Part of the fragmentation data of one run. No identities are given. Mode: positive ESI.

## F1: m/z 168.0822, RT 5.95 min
95.0652(100%)
68.0505(14%)
107.0648(11%)
81.0472(7%)
82.0523(7%)
89.0627(7%)
109.0633(7%)
124.0929(7%)
45.0360(4%)
78.0317(4%)
80.0470(4%)
83.0688(4%)
96.0282(4%)
97.0846(4%)
122.0707(4%)
123.0992(4%)
150.0662(4%)
40.9890(3%)
43.0200(3%)
44.0353(3%)
53.0525(3%)
54.9527(3%)
102.9320(3%)
122.8452(3%)
123.9661(3%)
125.1251(3%)
127.9851(3%)
132.9807(3%)

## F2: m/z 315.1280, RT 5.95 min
151.0491(100%)
152.0370(72%)
169.0636(58%)
95.0625(23%)
58.0679(12%)
70.0639(12%)
71.0673(12%)
120.0620(12%)
121.0697(12%)
123.0446(12%)
150.0748(12%)
201.1223(12%)
226.0796(12%)
235.0569(12%)
236.0663(12%)
251.1091(12%)
253.1263(12%)
298.0948(12%)
201.9883(10%)
203.9203(10%)
206.1338(10%)
206.8690(10%)
207.0691(10%)
208.0997(10%)
208.9887(10%)
210.0892(10%)
210.9987(10%)
213.0451(10%)

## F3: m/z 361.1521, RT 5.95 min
315.1446(100%)
193.0065(75%)
344.1208(75%)
173.0983(50%)
191.0531(50%)
235.0806(50%)
269.1328(50%)
298.1288(50%)
316.1184(50%)
70.0651(25%)
85.0790(25%)
86.0957(25%)
136.0679(25%)
143.1125(25%)
151.0526(25%)
152.0231(25%)
169.0618(25%)
183.0843(25%)
192.0568(25%)
207.0307(25%)
208.0693(25%)
209.1065(25%)
211.0804(25%)
213.0410(25%)
215.0333(25%)
219.0915(25%)
225.1002(25%)
239.0881(25%)

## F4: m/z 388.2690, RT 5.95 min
84.0812(100%)
129.0589(86%)
111.0462(70%)
71.0887(42%)
86.1009(42%)
101.0599(42%)
147.0719(42%)
89.0600(28%)
157.1408(28%)
181.1006(28%)
212.1169(28%)
285.2334(28%)
388.2678(28%)
70.0709(14%)
83.0483(14%)
102.0939(14%)
115.0899(14%)
130.0828(14%)
130.9578(14%)
141.0737(14%)
148.9252(14%)
155.0881(14%)
169.0928(14%)
170.7966(14%)
182.0020(14%)
183.1109(14%)
184.1049(14%)
197.1718(14%)

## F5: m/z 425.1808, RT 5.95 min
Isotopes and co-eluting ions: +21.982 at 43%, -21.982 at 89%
279.1074(100%)
326.1085(51%)
129.1004(34%)
130.0539(34%)
147.0787(34%)
178.0647(34%)
245.0837(34%)
262.1081(34%)
70.0686(17%)
84.0425(17%)
88.9884(17%)
136.0810(17%)
152.0110(17%)
191.0473(17%)
201.0426(17%)
206.0390(17%)
233.0981(17%)
237.1905(17%)
241.1177(17%)
282.0500(17%)
296.2222(17%)
327.3532(17%)
354.1385(17%)
401.3331(17%)
257.0769(15%)
257.8007(15%)
259.0206(15%)
259.8469(15%)

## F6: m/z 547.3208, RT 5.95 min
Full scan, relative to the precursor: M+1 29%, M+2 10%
547.3267(100%)
294.1673(3%)
311.1878(3%)
530.2888(3%)
400.2386(2%)
127.0916(2%)
365.2044(2%)
382.2434(2%)
529.3055(2%)
70.0662(1%)
191.0493(1%)
354.2363(1%)
99.0945(1%)
154.1078(1%)
237.1429(1%)
269.1650(1%)
337.2210(1%)
512.2759(1%)
545.6281(1%)

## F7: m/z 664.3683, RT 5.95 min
547.3201(100%)
664.3691(21%)
428.0540(14%)
400.2414(10%)
524.0805(10%)
311.2027(7%)
542.0983(7%)
92.0988(3%)
107.0662(3%)
152.0907(3%)
155.0776(3%)
162.1266(3%)
191.0434(3%)
232.0864(3%)
237.1515(3%)
239.9364(3%)
248.7363(3%)
294.1842(3%)
306.2099(3%)
325.7050(3%)
345.0861(3%)
354.0644(3%)
354.2310(3%)
359.1067(3%)
376.2143(3%)
382.2352(3%)
390.9919(3%)
403.2696(3%)

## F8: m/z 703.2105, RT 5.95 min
527.1575(100%)
543.1492(44%)
695.2160(44%)
191.0493(29%)
207.0206(29%)
359.1040(29%)
528.1744(29%)
664.3836(29%)
147.0736(15%)
192.0256(15%)
251.1113(15%)
262.8754(15%)
265.0537(15%)
269.2019(15%)
300.8698(15%)
375.0839(15%)
381.0765(15%)
428.0598(15%)
457.7955(15%)
461.5317(15%)
462.2385(15%)
466.1384(15%)
467.0005(15%)
513.0874(15%)
522.1487(15%)
524.0869(15%)
544.1421(15%)
547.2675(15%)

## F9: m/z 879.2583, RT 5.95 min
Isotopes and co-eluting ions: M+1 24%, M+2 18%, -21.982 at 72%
879.2620(100%)
543.1361(87%)
695.2234(35%)
527.1575(29%)
711.2111(25%)
733.1760(20%)
345.0808(10%)
375.0812(10%)
703.3697(10%)
802.9854(10%)
93.9504(5%)
142.8621(5%)
207.0064(5%)
211.1274(5%)
222.9924(5%)
240.1127(5%)
291.7691(5%)
390.7474(5%)
412.6823(5%)
467.7540(5%)
525.1299(5%)
531.9438(5%)
548.0370(5%)
557.1053(5%)
565.1349(5%)
598.2126(5%)
645.5626(5%)
658.1568(5%)

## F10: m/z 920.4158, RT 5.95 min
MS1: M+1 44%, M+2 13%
920.4047(100%)
207.0165(10%)
527.1575(10%)
711.1961(10%)
879.2745(10%)
879.4537(10%)
67.9300(5%)
105.9870(5%)
114.9165(5%)
153.0437(5%)
192.0490(5%)
213.2646(5%)
359.0907(5%)
375.0648(5%)
405.8589(5%)
441.0524(5%)
453.3051(5%)
535.5088(5%)
543.1558(5%)
590.5652(5%)
694.3528(5%)
695.1974(5%)
706.5974(5%)
716.4678(5%)
733.1417(5%)
752.2028(5%)
772.5394(5%)
822.4524(5%)

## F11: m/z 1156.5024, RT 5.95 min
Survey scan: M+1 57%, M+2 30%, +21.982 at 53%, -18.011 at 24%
1156.5116(100%)
920.4089(13%)
1153.2352(5%)
97.0223(3%)
169.9052(3%)
181.1271(3%)
202.7660(3%)
203.2125(3%)
273.2662(3%)
321.9445(3%)
359.0934(3%)
367.9139(3%)
445.4462(3%)
527.1349(3%)
566.6494(3%)
606.5045(3%)
620.0917(3%)
666.1453(3%)
736.1586(3%)
740.1295(3%)
743.1799(3%)
777.2535(3%)
812.5956(3%)
872.9890(3%)
881.2425(3%)
892.3203(3%)
920.2597(3%)
920.8055(3%)

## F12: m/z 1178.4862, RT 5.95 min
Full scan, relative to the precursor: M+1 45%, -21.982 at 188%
1178.4706(100%)
1156.5164(43%)
1138.1417(9%)
82.0676(5%)
113.9004(5%)
155.0829(5%)
165.0565(5%)
278.0917(5%)
278.9994(5%)
281.2056(5%)
359.0987(5%)
492.9161(5%)
543.1361(5%)
562.6853(5%)
700.5994(5%)
768.8096(5%)
878.3704(5%)
925.0151(5%)
964.6345(5%)
1010.8223(5%)
1015.1029(5%)
1024.9055(5%)
1031.2546(5%)
1032.2885(5%)
1043.5940(5%)
1044.4659(5%)
1074.1278(5%)
1081.5238(5%)

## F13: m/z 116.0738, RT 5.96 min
70.0686(100%)
43.0541(4%)

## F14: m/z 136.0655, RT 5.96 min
119.0371(100%)
136.0663(32%)
70.0709(9%)
92.0273(9%)
94.0444(9%)
109.0105(9%)
65.0141(6%)
67.0330(6%)
91.0552(6%)

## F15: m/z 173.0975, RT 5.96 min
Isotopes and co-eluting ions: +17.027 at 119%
70.0674(100%)
82.0676(45%)
44.0502(22%)
84.0812(22%)
100.0242(22%)
110.0606(22%)
112.9216(22%)
116.0719(22%)
124.0897(22%)
136.0695(22%)
42.0330(11%)
44.9804(11%)
55.0517(11%)
56.0552(11%)
67.0560(11%)
83.0650(11%)
91.0565(11%)
96.0709(11%)
99.0385(11%)
110.9707(11%)
119.0432(11%)
125.0968(11%)
127.0314(11%)
127.9120(11%)
151.8707(11%)
120.9599(10%)
126.0859(10%)
128.0742(10%)

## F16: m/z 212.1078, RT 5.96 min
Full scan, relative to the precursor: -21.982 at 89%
167.0886(100%)
45.0332(67%)
95.0597(67%)
109.9943(67%)
127.0219(67%)
42.0348(33%)
74.9894(33%)
92.0503(33%)
121.0789(33%)
149.0299(33%)
157.0950(33%)
166.1000(33%)
42.9942(29%)
44.9144(29%)
48.9553(29%)
50.9347(29%)
128.0487(29%)
128.9951(29%)
130.9562(29%)
133.9614(29%)
138.0901(29%)
139.8545(29%)
148.1630(29%)
153.0176(29%)
161.8637(29%)
168.7951(29%)
169.0855(29%)
171.0024(29%)

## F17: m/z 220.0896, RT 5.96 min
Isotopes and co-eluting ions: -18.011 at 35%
84.0464(100%)
130.0539(28%)
102.0570(14%)
85.0362(4%)

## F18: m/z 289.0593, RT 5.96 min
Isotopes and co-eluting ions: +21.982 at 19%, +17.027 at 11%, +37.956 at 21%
186.0264(100%)
140.0191(36%)
215.0580(36%)
84.0477(24%)
112.0243(24%)
131.0977(24%)
158.0352(24%)
168.0127(24%)
243.0572(24%)
55.0392(12%)
57.9138(12%)
58.9990(12%)
72.0803(12%)
73.0801(12%)
73.9573(12%)
101.0740(12%)
102.0541(12%)
116.0190(12%)
126.0401(12%)
135.0812(12%)
151.0560(12%)
170.0353(12%)
190.1490(12%)
197.0455(12%)
200.9848(12%)
209.9813(12%)
225.2099(12%)
238.0158(12%)

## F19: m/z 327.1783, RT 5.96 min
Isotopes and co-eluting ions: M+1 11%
70.0674(100%)
98.9882(68%)
116.0750(25%)
127.0916(20%)
173.0947(20%)
155.0881(15%)
197.0494(15%)
110.0695(10%)
121.0264(10%)
151.0439(10%)
212.1128(10%)
230.1209(10%)
274.1079(10%)
106.0406(5%)
112.0392(5%)
115.0522(5%)
124.0083(5%)
140.0041(5%)
152.0664(5%)
162.1338(5%)
167.0413(5%)
172.0386(5%)
179.0319(5%)
185.1380(5%)
187.8518(5%)
196.0741(5%)
196.1863(5%)
213.1292(5%)

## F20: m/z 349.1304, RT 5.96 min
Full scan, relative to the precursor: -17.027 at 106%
171.0778(100%)
142.0352(59%)
84.0451(36%)
76.0225(24%)
252.0988(24%)
130.0507(19%)
147.0856(19%)
245.0617(19%)
170.0408(14%)
70.0651(9%)
98.9882(9%)
116.0280(9%)
119.0908(9%)
191.0473(9%)
227.0612(9%)
246.1387(9%)
62.9447(5%)
97.0320(5%)
125.0717(5%)
126.0622(5%)
136.0482(5%)
137.0697(5%)
144.0167(5%)
153.0680(5%)
154.9674(5%)
162.0282(5%)
172.1474(5%)
175.0229(5%)

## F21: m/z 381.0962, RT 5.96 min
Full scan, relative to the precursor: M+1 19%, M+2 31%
181.9906(100%)
196.0033(80%)
71.0875(40%)
168.0090(40%)
180.0148(40%)
193.0025(40%)
264.0845(40%)
321.0524(40%)
42.9564(20%)
147.0838(20%)
153.1828(20%)
167.8506(20%)
168.9941(20%)
173.0244(20%)
178.9961(20%)
181.0004(20%)
185.0271(20%)
191.0298(20%)
197.0080(20%)
200.0117(20%)
210.0444(20%)
211.9982(20%)
233.0552(20%)
245.0617(20%)
247.0723(20%)
261.0557(20%)
262.0421(20%)
263.0783(20%)

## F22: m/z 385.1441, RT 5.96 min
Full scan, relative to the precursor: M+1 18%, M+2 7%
136.0663(100%)
134.0329(98%)
88.0233(18%)
70.0674(3%)
97.0334(3%)

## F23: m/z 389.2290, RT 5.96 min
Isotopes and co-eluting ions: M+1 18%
389.2293(100%)
158.0989(26%)
136.0646(25%)
175.1215(23%)
134.0329(21%)
259.1563(21%)
74.0613(17%)
144.0808(17%)
236.0037(17%)
112.0913(12%)
129.0573(12%)
143.1192(12%)
216.1434(12%)
60.0606(8%)
70.0686(8%)
84.0825(8%)
85.0855(8%)
88.0246(8%)
114.0594(8%)
115.0914(8%)
116.0765(8%)
197.0948(8%)
199.1124(8%)
215.1281(8%)
285.2025(8%)
319.1767(8%)
345.1957(8%)
371.2018(8%)

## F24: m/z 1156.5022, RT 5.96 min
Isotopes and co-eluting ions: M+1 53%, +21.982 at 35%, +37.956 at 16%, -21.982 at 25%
1156.5116(100%)
175.1233(7%)
389.2238(7%)
180.0808(5%)
259.1496(5%)
378.0675(5%)
136.0335(2%)
158.0618(2%)
168.8480(2%)
223.1918(2%)
256.7277(2%)
282.1892(2%)
336.1766(2%)
426.5085(2%)
585.0760(2%)
602.4480(2%)
608.3610(2%)
612.8617(2%)
640.3350(2%)
688.3223(2%)
693.6346(2%)
919.4243(2%)
977.8350(2%)
979.4177(2%)
980.4516(2%)
1104.2423(2%)
1106.3027(2%)
1108.2576(2%)

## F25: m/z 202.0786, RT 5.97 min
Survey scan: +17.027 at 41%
84.0825(100%)
127.0931(60%)
58.0668(40%)
70.0662(40%)
82.0689(40%)
112.0273(40%)
118.0699(40%)
74.0189(20%)
81.0484(20%)
98.0605(20%)
100.0761(20%)
100.9850(20%)
101.9575(20%)
102.0910(20%)
102.9718(20%)
110.0591(20%)
119.0769(20%)
138.0587(20%)
156.0504(20%)
174.0481(20%)
128.0025(17%)
128.8977(17%)
133.8605(17%)
134.0280(17%)
134.8460(17%)
142.1105(17%)
144.9508(17%)
146.8674(17%)

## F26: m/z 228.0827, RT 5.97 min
84.0709(100%)
91.0551(100%)
95.0638(100%)
107.0414(100%)
117.0703(100%)
123.0820(100%)
126.0085(100%)
136.0826(100%)
169.9692(100%)
182.1062(100%)
200.0792(100%)
217.1963(100%)
147.0804(86%)
150.1350(86%)
152.0958(86%)
155.8398(86%)
158.0316(86%)
159.1466(86%)
159.8584(86%)
161.2027(86%)
161.8743(86%)
162.2106(86%)
162.9723(86%)
163.1158(86%)
164.0847(86%)
166.0763(86%)
167.0322(86%)
167.8560(86%)

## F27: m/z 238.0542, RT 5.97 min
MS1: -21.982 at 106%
126.0606(100%)
64.9303(67%)
110.0768(67%)
125.0748(67%)
195.0128(67%)
211.8794(67%)
59.0508(33%)
70.0650(33%)
92.0516(33%)
102.0541(33%)
109.0339(33%)
120.9691(33%)
147.9082(33%)
158.1765(33%)
166.8923(33%)
172.8635(33%)
176.0674(33%)
179.1296(33%)
191.9262(33%)
193.0962(33%)
220.2683(33%)
164.0469(29%)
165.0583(29%)
165.9876(29%)
167.0522(29%)
168.8132(29%)
169.0105(29%)
170.0040(29%)

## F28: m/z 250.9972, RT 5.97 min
223.9819(100%)
196.9724(36%)
59.0508(14%)
149.0281(14%)
70.0638(7%)
84.0374(7%)
99.1042(7%)
102.0512(7%)
117.0886(7%)
122.9619(7%)
125.0606(7%)
126.0638(7%)
144.1769(7%)
144.8764(7%)
175.1660(7%)
190.9151(7%)
196.1409(7%)
206.1600(7%)
250.9954(7%)
150.9696(6%)
155.8064(6%)
157.8886(6%)
160.1570(6%)
168.1602(6%)
169.7952(6%)
169.9711(6%)
172.1178(6%)
172.9079(6%)

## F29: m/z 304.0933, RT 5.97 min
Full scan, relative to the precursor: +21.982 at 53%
185.0328(100%)
149.0315(76%)
124.0098(70%)
129.0158(56%)
156.0714(42%)
189.0246(42%)
57.0698(28%)
69.0745(28%)
72.0815(28%)
128.0439(28%)
130.0571(28%)
141.0369(28%)
175.0284(28%)
201.0505(28%)
203.0401(28%)
55.0579(14%)
64.9880(14%)
74.0080(14%)
84.0451(14%)
86.0996(14%)
110.0768(14%)
111.1173(14%)
111.9856(14%)
113.0679(14%)
119.0876(14%)
125.0669(14%)
139.0247(14%)
158.1059(14%)

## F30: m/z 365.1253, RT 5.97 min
84.0477(100%)
100.0817(100%)
142.0535(100%)
185.0347(100%)
220.0035(100%)
74.0092(50%)
101.0203(50%)
110.0680(50%)
124.0083(50%)
147.0838(50%)
150.0919(50%)
167.1012(50%)
176.0656(50%)
181.0741(50%)
203.0682(50%)
218.0671(50%)
219.0831(50%)
267.2523(50%)
275.0742(50%)
306.2270(50%)
347.0938(50%)
220.2370(43%)
223.2106(43%)
224.1418(43%)
226.2592(43%)
227.2199(43%)
244.9978(43%)
247.9234(43%)

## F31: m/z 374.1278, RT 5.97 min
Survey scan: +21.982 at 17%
168.9648(100%)
182.0455(100%)
116.0189(67%)
145.0642(67%)
153.0732(67%)
212.0410(67%)
228.0702(67%)
46.0679(33%)
85.0401(33%)
90.8997(33%)
163.0763(33%)
170.0114(33%)
171.0740(33%)
185.0270(33%)
199.0746(33%)
218.0152(33%)
219.0103(33%)
227.0229(33%)
236.8420(33%)
238.0851(33%)
258.1211(33%)
263.7579(33%)
292.0451(33%)
311.0464(33%)
365.1183(33%)
368.1807(33%)
236.9718(29%)
237.8401(29%)

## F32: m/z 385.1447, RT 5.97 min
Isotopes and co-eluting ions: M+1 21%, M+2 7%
136.0662(100%)
134.0296(75%)
88.0246(20%)
97.0306(5%)

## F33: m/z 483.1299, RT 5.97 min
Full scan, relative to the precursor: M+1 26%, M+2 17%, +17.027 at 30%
483.1364(100%)
134.0280(92%)
136.0678(69%)
337.1022(55%)
88.0246(28%)
156.0820(28%)
191.0492(28%)
385.2385(28%)
147.0855(14%)
158.8170(14%)
182.0891(14%)
232.0199(14%)
242.1487(14%)
250.0745(14%)
314.1174(14%)
317.7946(14%)
435.9199(14%)
302.1557(12%)
303.0652(12%)
306.0795(12%)
312.7664(12%)
312.9305(12%)
313.9182(12%)
315.3616(12%)
316.2906(12%)
320.0006(12%)
321.1178(12%)
326.6847(12%)

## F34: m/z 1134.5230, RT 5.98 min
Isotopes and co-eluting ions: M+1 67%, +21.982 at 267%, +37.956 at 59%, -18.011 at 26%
1134.5265(100%)
483.1456(13%)
493.3122(13%)
50.0777(6%)
91.0967(6%)
207.0225(6%)
264.9872(6%)
267.0157(6%)
268.0271(6%)
330.1305(6%)
337.7605(6%)
360.1112(6%)
435.8348(6%)
444.4173(6%)
453.9095(6%)
518.4971(6%)
613.0980(6%)
644.5129(6%)
659.5598(6%)
758.5525(6%)
870.0802(6%)
937.3011(6%)
940.9016(6%)
988.7018(6%)
1005.6766(6%)
1031.2180(6%)
1061.4479(6%)
1061.8142(6%)

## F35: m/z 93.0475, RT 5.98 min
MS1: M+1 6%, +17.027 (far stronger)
66.0379(100%)
51.9953(67%)
93.0507(67%)
46.0107(33%)
48.0393(33%)
49.0665(33%)
40.0195(29%)
41.0376(29%)
42.9251(29%)
47.9020(29%)
55.0423(29%)
60.0366(29%)
62.9926(29%)
64.0173(29%)
68.8854(29%)
71.9169(29%)
72.8843(29%)
75.0648(29%)
80.9182(29%)
81.0231(29%)
81.9352(29%)
83.9356(29%)
86.0344(29%)

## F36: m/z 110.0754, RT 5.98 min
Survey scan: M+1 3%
56.0510(100%)
83.0611(73%)
93.0480(54%)
82.0536(49%)
81.0459(40%)
66.0334(32%)
49.0596(14%)
110.0724(10%)
69.0465(6%)
54.0345(5%)
42.0357(4%)
45.0652(3%)
67.0445(3%)
73.0620(3%)

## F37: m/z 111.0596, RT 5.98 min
82.0523(100%)
81.0446(43%)
83.0598(36%)
56.0499(17%)
84.0657(9%)
57.0528(7%)
66.0345(7%)
94.0484(7%)
111.0595(7%)
55.0433(5%)
54.0387(4%)
67.0399(4%)

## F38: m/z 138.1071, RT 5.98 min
95.0610(100%)
68.0540(60%)
41.9565(40%)
81.0484(40%)
82.0612(40%)
93.0466(40%)
41.0412(20%)
51.0290(20%)
56.0520(20%)
67.0306(20%)
69.0465(20%)
83.0688(20%)
84.0580(20%)
94.0430(20%)
109.0647(20%)
110.0753(20%)
40.0444(17%)
43.0255(17%)
45.9021(17%)
49.0409(17%)
54.0345(17%)
57.0560(17%)
59.9528(17%)
65.0401(17%)
72.0290(17%)
73.0512(17%)
74.9784(17%)
76.0740(17%)

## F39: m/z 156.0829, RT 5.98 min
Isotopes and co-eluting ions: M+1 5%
110.0753(100%)
83.0636(62%)
93.0480(38%)
82.0549(17%)
56.0510(8%)
95.0624(7%)
81.0472(7%)
68.0505(3%)

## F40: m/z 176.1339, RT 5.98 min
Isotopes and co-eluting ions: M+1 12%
110.0753(100%)
83.0636(47%)
93.0480(25%)
81.0472(16%)
82.0536(12%)
56.0499(10%)
95.0624(6%)
70.0674(3%)

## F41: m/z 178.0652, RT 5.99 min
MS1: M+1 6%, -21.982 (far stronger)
74.0600(100%)
89.0043(100%)
133.0438(100%)
59.0498(50%)
61.0096(50%)
70.0674(50%)
71.0649(50%)
88.0311(50%)
106.0434(50%)
114.0519(50%)
130.8886(50%)
132.0908(50%)
154.8011(50%)
42.0366(43%)
115.0657(43%)
117.9875(43%)
119.0401(43%)
125.8776(43%)
131.8438(43%)
134.0361(43%)
134.9472(43%)
135.0648(43%)
136.0793(43%)
138.0388(43%)
140.9468(43%)
144.8358(43%)
151.8550(43%)
152.1929(43%)

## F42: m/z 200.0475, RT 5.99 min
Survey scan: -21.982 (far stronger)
98.9783(100%)
54.9871(16%)
70.0662(7%)
119.0784(7%)
71.9575(5%)
83.0611(5%)
154.0432(5%)
200.0454(5%)

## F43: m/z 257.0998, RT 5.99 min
85.0777(100%)
125.0041(43%)
98.9797(11%)
103.0860(8%)
44.0521(6%)
71.9527(6%)
110.0768(6%)
190.8996(6%)

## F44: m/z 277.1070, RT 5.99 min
99.0566(100%)
74.0600(13%)
76.0409(13%)
58.9979(9%)
85.0802(9%)
102.0555(9%)
110.0753(9%)
54.0345(4%)
82.0294(4%)
84.0850(4%)
97.0181(4%)
101.0740(4%)
108.0500(4%)
112.0243(4%)
113.9858(4%)
125.0072(4%)
127.0297(4%)
128.9392(4%)
142.1608(4%)
146.0833(4%)
148.0090(4%)
149.0246(4%)
157.0456(4%)
165.0583(4%)
167.1321(4%)
171.9943(4%)
173.0502(4%)
181.0514(4%)

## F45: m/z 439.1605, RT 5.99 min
439.1564(100%)
71.9551(3%)
99.0664(3%)
116.8985(3%)
117.9249(3%)
157.0210(3%)
170.0352(3%)
199.0627(3%)
238.1523(3%)
276.3016(3%)
279.9390(3%)
304.1230(3%)
334.0463(3%)
346.1440(3%)
411.8289(3%)
257.7667(3%)
258.7152(3%)
259.0295(3%)
260.0982(3%)
260.2116(3%)
264.9483(3%)
265.1611(3%)
269.9702(3%)
270.9201(3%)
271.8716(3%)
272.1034(3%)
273.0036(3%)
285.0790(3%)

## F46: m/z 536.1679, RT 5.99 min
368.1052(100%)
200.0454(89%)
281.0570(43%)
191.0433(34%)
359.1092(24%)
381.0818(13%)
390.0919(13%)
147.0736(11%)
415.0522(11%)
216.0256(8%)
326.9819(8%)
341.0460(8%)
366.9763(8%)
439.1711(8%)
221.0887(5%)
503.1243(5%)

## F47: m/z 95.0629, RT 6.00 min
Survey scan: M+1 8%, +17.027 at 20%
95.0652(100%)
41.0457(50%)
54.0366(50%)
68.0609(50%)
77.0356(50%)
45.9155(43%)
48.0675(43%)
51.0651(43%)
55.0455(43%)
60.9723(43%)
62.9335(43%)
67.0456(43%)
69.0442(43%)
71.0733(43%)
75.9698(43%)
79.9452(43%)

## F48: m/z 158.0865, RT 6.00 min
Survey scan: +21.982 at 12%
110.0754(100%)
83.0624(41%)
93.0494(24%)
112.0809(21%)
82.0549(17%)
84.0632(14%)
56.0510(9%)
81.0497(9%)
85.0699(9%)
94.0512(9%)
95.0583(9%)
111.0773(9%)
66.0322(6%)
68.0517(6%)
70.0674(6%)
72.0815(6%)
98.0981(6%)

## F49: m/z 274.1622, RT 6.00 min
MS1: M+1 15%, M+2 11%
70.0674(100%)
158.0953(44%)
175.1289(44%)
60.0573(33%)
110.0724(33%)
112.0913(33%)
116.0734(33%)
83.0637(22%)
100.0410(22%)
114.1105(22%)
115.0899(22%)
120.0882(22%)
152.9794(22%)
170.0114(22%)
173.1039(22%)
180.9909(22%)
197.1165(22%)
200.9968(22%)
72.0863(11%)
81.0447(11%)
84.0413(11%)
121.0341(11%)
122.0613(11%)
125.0245(11%)
125.9313(11%)
130.1004(11%)
136.0728(11%)
140.0823(11%)

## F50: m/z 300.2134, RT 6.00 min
70.0662(100%)
88.0905(75%)
203.1504(75%)
138.9717(50%)
213.1292(50%)
255.1584(50%)
300.2169(50%)
45.0350(25%)
57.0720(25%)
83.0893(25%)
89.0587(25%)
100.0410(25%)
112.0898(25%)
113.9754(25%)
115.0431(25%)
116.0795(25%)
123.9113(25%)
129.0509(25%)
137.1059(25%)
146.0494(25%)
158.1024(25%)
185.0443(25%)
238.1242(25%)
178.1923(21%)
179.0281(21%)
181.0325(21%)
183.9791(21%)
187.1782(21%)

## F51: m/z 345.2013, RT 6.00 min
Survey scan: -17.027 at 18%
191.0453(100%)
114.0594(75%)
72.0803(50%)
86.0605(50%)
100.0508(50%)
110.0680(50%)
112.0928(50%)
115.0914(50%)
116.0750(50%)
156.0803(50%)
158.1095(50%)
175.1270(50%)
177.0292(50%)
198.0983(50%)
215.1260(50%)
232.1528(50%)
70.0733(25%)
75.0636(25%)
113.0740(25%)
126.1695(25%)
127.0931(25%)
129.0717(25%)
130.9385(25%)
152.0889(25%)
157.1126(25%)
160.0077(25%)
168.1165(25%)
171.0814(25%)

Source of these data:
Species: Homo sapiens
Instrument: ABI Sciex 6600 TripleTOF
Run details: genotype: YEATS8 knockdown; strain: MCF-7; material: breast cancer cells; sample source: MCF-7 cell; chromatography: Reversed phase; ACQUITY UPLC BEH Amide (100 x 2.1mm,1.7um)
Title: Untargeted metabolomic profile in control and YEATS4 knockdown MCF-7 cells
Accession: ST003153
